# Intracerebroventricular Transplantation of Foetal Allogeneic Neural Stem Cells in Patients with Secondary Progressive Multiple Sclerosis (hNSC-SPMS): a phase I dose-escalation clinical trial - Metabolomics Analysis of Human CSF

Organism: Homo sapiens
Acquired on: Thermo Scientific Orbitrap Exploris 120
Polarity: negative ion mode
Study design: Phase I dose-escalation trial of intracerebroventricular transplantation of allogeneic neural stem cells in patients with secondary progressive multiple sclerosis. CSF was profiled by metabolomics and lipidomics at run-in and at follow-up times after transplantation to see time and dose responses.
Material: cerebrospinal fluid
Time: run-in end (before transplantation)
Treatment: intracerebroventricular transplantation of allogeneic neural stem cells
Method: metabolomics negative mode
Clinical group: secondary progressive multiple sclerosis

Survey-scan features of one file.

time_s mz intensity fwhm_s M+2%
115 132.992 3.6e6 1 -
115 243.010 2.9e6 1 -
115 242.038 2.9e6 1 -
115 224.032 2.6e6 1 -
115 277.016 2.3e6 1 -
115 228.994 2.3e6 1 -
115 287.044 2.2e6 1 -
115 243.036 1.9e6 1 -
115 68.996 1.7e6 1 -
116 277.184 3.8e6 1 5
116 165.041 1.7e8 1 7
116 225.062 4.2e7 1 7
116 166.040 1.8e7 1 3
116 239.060 1.3e7 1 12
116 149.010 1.2e7 1 7
116 211.046 6.9e6 1 5
116 226.062 4.4e6 1 -
116 299.026 4.1e6 3 -
116 240.059 2.1e6 1 -
116 261.098 8.5e6 1 7
116 141.017 4.3e6 24 -
116 307.104 3.1e6 1 5
116 321.120 1.9e6 1 -
116 127.001 1.7e6 22 -
117 297.153 8.1e6 1 5
117 223.028 1.0e8 1 10
117 241.039 3.1e7 1 11
117 265.148 2.1e7 1 4
117 224.028 1.5e7 1 7
117 242.039 4.9e6 1 7
117 287.044 2.4e6 1 11
117 277.016 2.1e6 1 -
117 221.121 1.3e7 12 4
117 291.200 2.4e6 1 5
118 311.169 2.3e7 1 4
118 279.164 1.7e6 1 -
119 309.174 4.0e6 1 -
119 353.200 2.9e6 1 -
120 325.184 2.0e7 1 4
120 293.179 5.5e6 1 -
120 215.165 2.5e6 1 -
120 433.223 4.6e6 1 -
120 419.208 2.6e6 1 -
121 177.077 5.4e6 1 6
121 317.037 3.0e6 1 -
121 363.042 1.7e6 1 -
121 339.200 1.1e7 1 5
121 343.213 1.6e6 1 -
122 293.176 2.4e6 1 -
122 224.028 4.6e6 1 -
122 315.076 3.1e6 1 -
122 301.060 2.7e6 1 12
122 224.032 1.5e6 1 -
122 299.026 3.1e6 3 -
122 373.045 4.2e6 2 16
122 818.592 2.3e6 8 -
122 844.607 1.8e6 12 -
123 375.024 2.7e6 1 16
123 255.055 1.7e6 1 -
124 223.028 3.6e7 1 10
124 224.028 5.8e6 1 6
124 297.047 8.4e7 2 -
124 298.046 1.5e7 2 9
124 315.058 1.2e7 2 -
124 299.044 1.1e7 2 5
124 351.034 3.2e6 2 -
124 316.057 2.3e6 2 10
124 317.055 1.7e6 2 -
124 143.108 2.5e6 2 -
125 365.088 7.1e6 1 5
125 351.073 2.4e6 1 -
125 361.063 1.9e6 1 -
125 225.008 1.7e7 1 9
125 226.007 2.6e6 1 -
125 299.186 2.0e6 1 -
126 375.294 1.7e7 6 4
126 389.309 4.4e7 5 -
126 305.197 5.5e6 6 -
126 331.053 1.7e6 1 -
127 321.063 1.6e6 1 -
127 239.059 2.5e9 1 10
127 223.028 9.1e8 1 9
127 240.059 3.8e8 1 7
127 224.028 1.4e8 1 6
127 313.078 1.4e8 1 14
127 479.127 3.2e7 1 16
127 91.022 2.6e7 1 -
127 314.078 2.5e7 1 12
127 165.041 2.2e7 1 6
127 297.047 1.4e7 1 14
127 275.036 2.5e6 1 -
127 74.990 2.4e6 1 -
127 166.040 2.4e6 1 -
127 227.022 2.3e6 1 -
127 74.991 2.0e6 1 -
127 225.008 1.6e7 1 -
127 243.053 9.0e6 1 -
127 241.039 6.2e6 1 -
127 91.021 5.4e6 1 -
127 298.046 2.9e6 1 -
